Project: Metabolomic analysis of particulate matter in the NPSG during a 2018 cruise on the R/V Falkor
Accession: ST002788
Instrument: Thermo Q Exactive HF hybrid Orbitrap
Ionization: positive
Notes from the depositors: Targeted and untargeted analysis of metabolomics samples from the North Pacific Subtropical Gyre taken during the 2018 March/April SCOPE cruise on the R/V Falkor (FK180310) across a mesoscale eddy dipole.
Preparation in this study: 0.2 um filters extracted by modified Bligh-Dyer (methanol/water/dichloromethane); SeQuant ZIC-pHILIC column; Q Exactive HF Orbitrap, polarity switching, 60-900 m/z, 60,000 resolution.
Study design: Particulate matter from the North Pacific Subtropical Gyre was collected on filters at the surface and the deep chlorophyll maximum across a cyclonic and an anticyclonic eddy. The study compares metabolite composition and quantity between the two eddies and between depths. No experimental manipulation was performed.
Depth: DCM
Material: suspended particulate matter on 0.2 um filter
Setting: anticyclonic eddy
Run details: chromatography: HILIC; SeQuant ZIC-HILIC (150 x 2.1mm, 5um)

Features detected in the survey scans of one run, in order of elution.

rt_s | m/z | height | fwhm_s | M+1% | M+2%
2 | 66.035 | 1.2e5 | 4 | - | -
5 | 62.025 | 2.6e5 | 3 | - | -
7 | 115.051 | 2.4e5 | 5 | - | -
7 | 93.022 | 2.1e5 | 13 | - | -
7 | 161.082 | 2.0e5 | 4 | - | -
7 | 148.087 | 2.0e5 | 6 | - | -
7 | 68.050 | 2.4e5 | 7 | - | -
8 | 250.166 | 2.7e5 | 4 | - | -
8 | 244.156 | 2.5e5 | 4 | - | -
8 | 274.165 | 2.4e5 | 435 | - | -
8 | 232.120 | 2.3e5 | 6 | - | -
11 | 330.191 | 2.0e5 | 129 | - | -
11 | 278.196 | 1.9e5 | 124 | - | -
11 | 260.186 | 1.8e5 | 118 | - | -
11 | 409.263 | 1.3e5 | 83 | - | -
11 | 339.345 | 9.9e4 | 8 | - | -
12 | 309.211 | 7.8e4 | 55 | - | -
14 | 369.135 | 1.7e5 | 29 | - | -
14 | 376.270 | 1.4e5 | 59 | - | -
14 | 405.269 | 8.2e4 | 59 | - | -
14 | 512.307 | 6.9e4 | 25 | - | -
14 | 484.312 | 6.8e4 | 22 | - | -
15 | 410.239 | 2.5e5 | 67 | - | -
15 | 332.243 | 1.8e5 | 111 | - | -
15 | 494.297 | 1.6e5 | 67 | - | -
15 | 388.233 | 1.6e5 | 121 | - | -
15 | 276.217 | 1.6e5 | 91 | - | -
15 | 136.076 | 1.5e5 | 25 | - | -
15 | 334.259 | 1.2e5 | 66 | - | -
15 | 412.255 | 1.2e5 | 58 | - | -
15 | 423.279 | 1.0e5 | 66 | - | -
15 | 482.297 | 9.9e4 | 66 | - | -
15 | 316.248 | 8.8e4 | 115 | - | -
15 | 446.312 | 8.4e4 | 37 | - | -
15 | 411.278 | 7.9e4 | 30 | - | -
16 | 374.254 | 2.4e5 | 80 | - | -
16 | 448.291 | 2.1e5 | 88 | - | -
16 | 450.270 | 2.0e5 | 83 | - | -
16 | 310.222 | 1.5e5 | 83 | - | -
16 | 396.223 | 1.5e5 | 57 | - | -
16 | 151.012 | 1.4e5 | 56 | - | -
16 | 388.270 | 1.4e5 | 81 | - | -
16 | 390.285 | 1.3e5 | 59 | - | -
16 | 423.157 | 1.2e5 | 16 | - | -
16 | 426.270 | 1.1e5 | 116 | - | -
16 | 372.238 | 1.0e5 | 122 | - | -
16 | 456.281 | 8.7e4 | 28 | - | -
16 | 294.228 | 8.6e4 | 86 | - | -
16 | 464.249 | 8.5e4 | 12 | - | -
16 | 379.216 | 8.2e4 | 56 | - | -
16 | 358.259 | 7.7e4 | 32 | - | -
16 | 67.042 | 7.3e4 | 40 | - | -
16 | 131.107 | 7.2e4 | 90 | - | -
16 | 315.180 | 6.5e4 | 7 | - | -
16 | 216.160 | 6.3e4 | 11 | - | -
16 | 397.166 | 5.9e4 | 6 | - | -
16 | 293.216 | 5.8e4 | 11 | - | -
16 | 211.097 | 5.8e4 | 5 | - | -
16 | 142.123 | 5.7e4 | 15 | - | -
17 | 306.228 | 1.9e5 | 93 | - | -
17 | 346.259 | 1.3e5 | 118 | - | -
17 | 460.290 | 1.0e5 | 91 | - | -
17 | 338.181 | 9.2e4 | 80 | - | -
17 | 382.208 | 7.5e4 | 47 | - | -
17 | 290.232 | 6.1e4 | 22 | - | -
17 | 115.095 | 5.5e4 | 21 | - | -
18 | 344.207 | 1.6e5 | 130 | - | -
18 | 492.281 | 1.0e5 | 66 | - | -
18 | 394.281 | 7.7e4 | 23 | - | -
18 | 366.213 | 2.7e5 | 67 | - | -
18 | 354.212 | 2.5e5 | 70 | - | -
18 | 350.254 | 2.3e5 | 83 | - | -
18 | 286.117 | 2.2e5 | 58 | - | -
18 | 346.186 | 2.0e5 | 84 | - | -
18 | 478.302 | 2.0e5 | 83 | - | -
18 | 354.099 | 1.9e5 | 59 | - | -
18 | 422.239 | 1.8e5 | 67 | - | -
18 | 466.302 | 1.8e5 | 84 | - | -
18 | 364.197 | 1.7e5 | 141 | - | -
18 | 404.228 | 1.7e5 | 116 | - | -
18 | 363.221 | 1.5e5 | 108 | - | -
18 | 446.275 | 1.5e5 | 66 | - | -
18 | 108.081 | 1.4e5 | 29 | - | -
18 | 418.280 | 1.4e5 | 83 | - | -
18 | 436.291 | 1.4e5 | 66 | - | -
18 | 462.270 | 1.3e5 | 66 | - | -
18 | 381.232 | 1.3e5 | 81 | - | -
18 | 466.265 | 1.2e5 | 57 | - | -
18 | 424.291 | 1.1e5 | 82 | - | -
18 | 262.201 | 1.1e5 | 116 | - | -
18 | 380.265 | 1.1e5 | 57 | - | -
18 | 302.233 | 9.4e4 | 112 | - | -
18 | 420.295 | 9.2e4 | 50 | - | -
18 | 420.224 | 8.7e4 | 91 | - | -
18 | 340.197 | 8.6e4 | 62 | - | -
18 | 362.181 | 8.4e4 | 91 | - | -
18 | 536.343 | 6.8e4 | 14 | - | -
18 | 416.228 | 6.6e4 | 20 | - | -
18 | 297.170 | 6.0e4 | 7 | - | -
19 | 302.196 | 2.5e5 | 127 | - | -
19 | 464.286 | 2.3e5 | 67 | - | -
19 | 434.275 | 2.2e5 | 91 | - | -
19 | 362.254 | 1.9e5 | 88 | - | -
19 | 337.205 | 1.9e5 | 90 | - | -
19 | 194.085 | 1.8e5 | 80 | - | -
19 | 360.202 | 1.8e5 | 82 | - | -
19 | 330.228 | 1.6e5 | 84 | - | -
19 | 147.102 | 1.6e5 | 35 | - | -
19 | 450.307 | 1.5e5 | 82 | - | -
19 | 374.217 | 1.5e5 | 374 | - | -
19 | 462.307 | 1.4e5 | 82 | - | -
19 | 432.260 | 1.3e5 | 115 | - | -
19 | 454.265 | 1.3e5 | 67 | - | -
19 | 376.197 | 1.2e5 | 116 | - | -
19 | 320.243 | 1.2e5 | 66 | - | -
19 | 383.247 | 1.1e5 | 57 | - | -
19 | 522.328 | 9.9e4 | 83 | - | -
19 | 394.208 | 9.8e4 | 57 | - | -
19 | 490.302 | 8.8e4 | 59 | - | -
19 | 504.317 | 8.4e4 | 18 | - | -
19 | 386.254 | 8.4e4 | 65 | - | -
19 | 295.194 | 8.1e4 | 90 | - | -
19 | 198.149 | 6.0e4 | 9 | - | -
20 | 480.317 | 1.3e5 | 76 | - | -
20 | 430.280 | 9.1e4 | 66 | - | -
20 | 508.312 | 7.8e4 | 73 | - | -
20 | 464.323 | 7.3e4 | 49 | - | -
20 | 66.035 | 6.1e4 | 10 | - | -
20 | 192.102 | 5.8e4 | 7 | - | -
20 | 474.270 | 5.7e4 | 5 | - | -
21 | 480.281 | 1.0e5 | 83 | - | -
21 | 364.269 | 9.2e4 | 82 | - | -
21 | 118.123 | 7.7e4 | 28 | - | -
22 | 165.071 | 6.1e4 | 9 | - | -
22 | 170.089 | 5.1e4 | 8 | - | -
23 | 476.286 | 1.3e5 | 82 | - | -
23 | 468.281 | 1.1e5 | 66 | - | -
23 | 349.242 | 1.0e5 | 107 | - | -
23 | 421.263 | 9.6e4 | 66 | - | -
23 | 360.274 | 9.2e4 | 58 | - | -
23 | 377.237 | 9.1e4 | 114 | - | -
24 | 406.280 | 2.2e5 | 82 | - | -
24 | 418.244 | 2.1e5 | 82 | - | -
24 | 368.228 | 1.7e5 | 87 | - | -
24 | 452.286 | 1.6e5 | 59 | - | -
24 | 496.312 | 1.1e5 | 66 | - | -
24 | 452.249 | 1.0e5 | 89 | - | -
24 | 393.268 | 1.0e5 | 88 | - | -
24 | 416.264 | 9.8e4 | 64 | - | -
24 | 368.099 | 9.2e4 | 24 | - | -
24 | 439.274 | 8.0e4 | 76 | - | -
24 | 213.065 | 7.9e4 | 65 | - | -
24 | 94.547 | 6.5e4 | 57 | - | -
24 | 450.234 | 6.4e4 | 9 | - | -
24 | 386.217 | 6.2e4 | 31 | - | -
24 | 155.118 | 6.1e4 | 21 | - | -
24 | 139.988 | 6.0e4 | 40 | - | -
24 | 323.270 | 5.7e4 | 10 | - | -
25 | 352.197 | 2.2e5 | 83 | - | -
25 | 321.210 | 1.6e5 | 83 | - | -
25 | 434.239 | 1.3e5 | 87 | - | -
25 | 379.253 | 8.2e4 | 80 | - | -
25 | 328.212 | 8.1e4 | 104 | - | -
25 | 520.353 | 7.9e4 | 46 | - | -
25 | 349.206 | 7.2e4 | 56 | - | -
25 | 247.167 | 6.6e4 | 7 | - | -
26 | 226.937 | 8.4e4 | 43 | - | -
26 | 437.258 | 7.3e4 | 49 | - | -
26 | 402.286 | 5.4e4 | 7 | - | -
27 | 310.186 | 1.5e5 | 61 | - | -
27 | 288.113 | 9.8e4 | 60 | - | -
27 | 157.170 | 6.6e4 | 19 | - | -
27 | 286.201 | 6.4e4 | 24 | - | -
27 | 374.290 | 6.3e4 | 20 | - | -
27 | 524.344 | 6.2e4 | 19 | - | -
27 | 284.150 | 6.0e4 | 13 | - | -
27 | 434.312 | 5.0e4 | 6 | - | -
29 | 315.181 | 6.5e4 | 10 | - | -
29 | 367.252 | 8.8e4 | 84 | - | -
29 | 506.297 | 7.9e4 | 79 | - | -
29 | 117.111 | 6.3e4 | 15 | - | -
29 | 294.155 | 6.2e4 | 11 | - | -
29 | 196.097 | 6.0e4 | 19 | - | -
29 | 68.050 | 4.8e4 | 6 | - | -
30 | 402.249 | 1.7e5 | 107 | - | -
30 | 408.223 | 1.6e5 | 173 | - | -
30 | 440.286 | 1.4e5 | 66 | - | -
30 | 520.312 | 9.3e4 | 79 | - | -
30 | 398.239 | 9.0e4 | 63 | - | -
30 | 391.253 | 8.2e4 | 81 | - | -
30 | 263.169 | 6.5e4 | 7 | - | -
31 | 506.333 | 8.0e4 | 69 | - | -
31 | 319.231 | 6.8e4 | 32 | - | -
31 | 552.338 | 6.2e4 | 12 | - | -
32 | 424.255 | 1.7e5 | 77 | - | -
32 | 448.254 | 1.3e5 | 82 | - | -
32 | 272.186 | 1.2e5 | 118 | - | -
32 | 166.144 | 9.8e4 | 109 | - | -
32 | 550.323 | 4.8e4 | 8 | - | -
33 | 117.091 | 1.2e5 | 268 | - | -
33 | 432.296 | 1.1e5 | 66 | - | -
33 | 163.112 | 6.8e4 | 10 | - | -
33 | 317.216 | 6.3e4 | 12 | - | -
33 | 388.197 | 5.8e4 | 5 | - | -
33 | 170.089 | 5.7e4 | 19 | - | -
35 | 199.049 | 5.5e4 | 15 | - | -
35 | 339.921 | 5.3e4 | 11 | - | -
37 | 357.968 | 1.3e5 | 86 | - | -
37 | 524.344 | 5.5e4 | 5 | - | -
38 | 396.260 | 1.4e5 | 67 | - | -
38 | 347.227 | 9.7e4 | 96 | - | -
38 | 431.385 | 9.1e4 | 74 | - | -
38 | 218.139 | 6.5e4 | 22 | - | -
39 | 64.017 | 7.3e4 | 32 | - | -
40 | 226.180 | 5.3e4 | 6 | - | -
40 | 319.195 | 1.1e5 | 203 | - | -
40 | 402.285 | 5.6e4 | 7 | - | -
41 | 66.035 | 5.9e4 | 14 | - | -
41 | 297.169 | 5.5e4 | 7 | - | -
42 | 464.250 | 6.5e4 | 19 | - | -
42 | 359.966 | 5.5e4 | 13 | - | -
43 | 93.041 | 6.3e4 | 15 | - | -
44 | 277.184 | 8.2e4 | 85 | - | -
44 | 478.265 | 7.4e4 | 76 | - | -
44 | 211.097 | 5.4e4 | 11 | - | -
44 | 444.259 | 5.4e4 | 6 | - | -
44 | 217.107 | 5.2e4 | 8 | - | -
45 | 384.978 | 8.5e4 | 68 | - | -
45 | 293.179 | 6.6e4 | 32 | - | -
45 | 484.312 | 5.6e4 | 10 | - | -
45 | 101.108 | 5.0e4 | 10 | - | -
46 | 456.281 | 6.6e4 | 33 | - | -
49 | 290.232 | 6.3e4 | 16 | - | -
50 | 342.108 | 1.3e5 | 83 | - | -
50 | 314.196 | 7.9e4 | 117 | - | -
50 | 323.190 | 6.2e4 | 6 | - | -
50 | 398.994 | 1.5e5 | 97 | - | -
50 | 492.317 | 8.4e4 | 78 | - | -
50 | 226.108 | 6.9e4 | 44 | - | -
50 | 411.278 | 6.4e4 | 10 | - | -
50 | 263.169 | 5.9e4 | 37 | - | -
50 | 337.242 | 5.6e4 | 6 | - | -
51 | 358.222 | 1.1e5 | 161 | - | -
51 | 402.285 | 6.8e4 | 8 | - | -
52 | 305.179 | 7.4e4 | 57 | - | -
52 | 536.344 | 6.3e4 | 24 | - | -
52 | 464.250 | 5.7e4 | 8 | - | -
52 | 374.290 | 5.1e4 | 7 | - | -
52 | 388.306 | 4.8e4 | 9 | - | -
53 | 416.228 | 6.0e4 | 24 | - | -
53 | 229.107 | 5.2e4 | 14 | - | -
54 | 390.212 | 1.4e5 | 121 | - | -
54 | 288.217 | 1.3e5 | 115 | - | -
54 | 333.211 | 8.7e4 | 63 | - | -
54 | 400.992 | 8.6e4 | 58 | - | -
54 | 241.154 | 5.7e4 | 6 | - | -
55 | 284.150 | 6.2e4 | 45 | - | -
55 | 250.165 | 5.8e4 | 13 | - | -
55 | 237.160 | 5.6e4 | 15 | - | -
57 | 113.097 | 5.2e4 | 15 | - | -
59 | 226.144 | 5.9e4 | 41 | - | -
60 | 319.231 | 6.6e4 | 7 | - | -
60 | 268.155 | 6.1e4 | 26 | - | -
60 | 170.089 | 6.0e4 | 13 | - | -
60 | 294.952 | 5.4e4 | 7 | - | -
60 | 386.217 | 5.3e4 | 10 | - | -
61 | 247.167 | 6.9e4 | 16 | - | -
61 | 234.170 | 6.3e4 | 6 | - | -
61 | 214.108 | 5.7e4 | 8 | - | -
62 | 241.059 | 1.1e5 | 121 | - | -
63 | 304.248 | 6.4e4 | 5 | - | -
63 | 226.937 | 4.8e4 | 7 | - | -
64 | 358.259 | 6.1e4 | 6 | - | -
64 | 128.071 | 5.0e4 | 8 | - | -
65 | 420.295 | 6.3e4 | 30 | - | -
65 | 187.144 | 6.0e4 | 20 | - | -
67 | 93.041 | 6.9e4 | 45 | - | -
67 | 240.123 | 6.1e4 | 40 | - | -
67 | 464.323 | 5.1e4 | 5 | - | -
68 | 89.080 | 5.9e4 | 9 | - | -
69 | 118.123 | 5.3e4 | 15 | - | -
69 | 105.045 | 4.6e4 | 5 | - | -
69 | 305.216 | 4.4e4 | 6 | - | -
70 | 172.097 | 5.9e4 | 21 | - | -
70 | 357.191 | 5.0e4 | 17 | - | -
72 | 175.112 | 7.4e4 | 66 | - | -
72 | 143.070 | 5.6e4 | 10 | - | -
72 | 237.160 | 5.4e4 | 6 | - | -
72 | 536.344 | 5.4e4 | 5 | - | -
72 | 504.317 | 5.4e4 | 11 | - | -
72 | 151.148 | 5.3e4 | 10 | - | -
72 | 290.232 | 5.2e4 | 7 | - | -
73 | 229.107 | 6.0e4 | 41 | - | -
73 | 250.165 | 5.9e4 | 10 | - | -
73 | 177.091 | 5.5e4 | 13 | - | -
74 | 101.080 | 6.3e4 | 67 | - | -
77 | 64.017 | 6.0e4 | 22 | - | -
78 | 490.302 | 5.6e4 | 7 | - | -
79 | 89.072 | 5.5e4 | 9 | - | -
80 | 122.071 | 5.3e4 | 5 | - | -
80 | 216.160 | 5.2e4 | 16 | - | -
80 | 464.250 | 5.0e4 | 5 | - | -
81 | 394.208 | 6.1e4 | 15 | - | -
81 | 437.258 | 5.4e4 | 7 | - | -
81 | 398.239 | 5.1e4 | 12 | - | -
81 | 323.189 | 4.4e4 | 9 | - | -
81 | 149.133 | 5.5e4 | 7 | - | -
81 | 152.082 | 5.4e4 | 26 | - | -
81 | 183.138 | 5.1e4 | 10 | - | -
81 | 464.323 | 5.1e4 | 8 | - | -
81 | 214.108 | 4.4e4 | 9 | - | -
82 | 153.128 | 5.6e4 | 26 | - | -
82 | 299.185 | 4.9e4 | 10 | - | -
82 | 153.102 | 4.8e4 | 26 | - | -
83 | 340.197 | 6.1e4 | 12 | - | -
83 | 294.155 | 6.1e4 | 32 | - | -
83 | 280.264 | 6.0e4 | 28 | - | -
84 | 275.149 | 5.6e4 | 42 | - | -
84 | 226.144 | 5.5e4 | 29 | - | -
86 | 157.170 | 6.0e4 | 7 | - | -
86 | 82.538 | 5.7e4 | 17 | - | -
86 | 263.169 | 5.6e4 | 7 | - | -
87 | 318.155 | 6.1e4 | 14 | - | -
87 | 490.301 | 4.6e4 | 4 | - | -
88 | 231.123 | 5.3e4 | 17 | - | -
89 | 128.071 | 7.0e4 | 27 | - | -
89 | 179.143 | 5.8e4 | 19 | - | -
89 | 406.208 | 5.2e4 | 9 | - | -
90 | 331.176 | 6.1e4 | 17 | - | -
90 | 400.992 | 5.9e4 | 23 | - | -
90 | 187.144 | 5.8e4 | 7 | - | -
90 | 89.080 | 4.5e4 | 6 | - | -
91 | 294.952 | 6.1e4 | 34 | - | -
91 | 271.191 | 5.7e4 | 9 | - | -
91 | 273.170 | 5.2e4 | 16 | - | -
91 | 113.071 | 5.1e4 | 8 | - | -
94 | 406.340 | 1.8e5 | 12 | - | -
94 | 460.270 | 1.4e5 | 7 | - | -
94 | 415.212 | 8.2e4 | 8 | - | -
94 | 330.264 | 8.0e4 | 118 | - | -
94 | 344.243 | 7.5e4 | 102 | - | -
94 | 423.279 | 5.4e4 | 12 | - | -
94 | 520.313 | 4.7e4 | 7 | - | -
95 | 432.238 | 1.1e5 | 9 | - | -
95 | 253.180 | 6.7e4 | 36 | - | -
95 | 378.309 | 6.7e4 | 4 | - | -
95 | 207.102 | 5.5e4 | 5 | - | -
97 | 403.319 | 6.5e4 | 8 | - | -
97 | 419.314 | 6.5e4 | 10 | - | -
98 | 255.159 | 1.9e5 | 345 | - | -
98 | 386.254 | 6.3e4 | 29 | - | -
99 | 228.196 | 2.6e5 | 20 | - | -
99 | 192.138 | 1.2e5 | 9 | - | -
100 | 300.217 | 1.6e5 | 11 | - | -
100 | 240.123 | 5.0e4 | 9 | - | -
101 | 98.985 | 2.5e5 | 6 | - | -
101 | 217.107 | 1.4e5 | 37 | - | -
101 | 211.109 | 1.1e5 | 6 | - | -
101 | 404.327 | 8.4e4 | 10 | - | -
101 | 273.254 | 7.3e4 | 18 | - | -
101 | 342.265 | 7.0e4 | 14 | - | -
101 | 430.244 | 4.8e4 | 16 | - | -
101 | 173.081 | 4.6e4 | 7 | - | -
102 | 405.334 | 1.4e5 | 12 | - | -
102 | 360.275 | 8.8e4 | 24 | - | -
102 | 380.265 | 6.9e4 | 22 | - | -
103 | 149.060 | 9.9e4 | 13 | - | -
103 | 422.335 | 9.6e4 | 15 | - | -
103 | 420.321 | 8.4e4 | 12 | - | -
103 | 506.298 | 6.6e4 | 22 | - | -
103 | 250.129 | 6.2e4 | 45 | - | -
103 | 251.164 | 5.7e4 | 23 | - | -
103 | 272.170 | 5.6e4 | 4 | - | -
103 | 421.329 | 1.1e5 | 21 | - | -
103 | 239.164 | 8.7e4 | 67 | - | -
103 | 163.133 | 6.2e4 | 4 | - | -
103 | 394.208 | 5.4e4 | 7 | - | -
104 | 324.077 | 5.4e4 | 9 | - | -
105 | 476.307 | 1.4e5 | 7 | - | -
105 | 216.196 | 8.3e4 | 6 | - | -
105 | 231.123 | 5.9e4 | 10 | - | -
105 | 292.139 | 5.7e4 | 32 | - | -
105 | 243.159 | 4.8e4 | 6 | - | -
107 | 217.191 | 1.2e5 | 21 | - | -
107 | 143.070 | 5.7e4 | 13 | - | -
107 | 305.179 | 5.7e4 | 9 | - | -
108 | 179.143 | 6.9e4 | 26 | - | -
109 | 99.092 | 1.6e5 | 25 | - | -
109 | 284.150 | 6.2e4 | 13 | - | -
109 | 243.207 | 5.8e4 | 5 | - | -
109 | 153.102 | 5.0e4 | 7 | - | -
109 | 416.228 | 4.9e4 | 8 | - | -
109 | 159.149 | 4.8e4 | 6 | - | -
110 | 169.122 | 1.2e5 | 47 | - | -
110 | 198.185 | 1.0e5 | 10 | - | -
110 | 180.175 | 8.7e4 | 4 | - | -
110 | 207.059 | 7.0e4 | 4 | - | -
110 | 131.107 | 5.3e4 | 8 | - | -
111 | 327.201 | 1.6e5 | 6 | - | -
111 | 190.032 | 1.4e5 | 6 | - | -
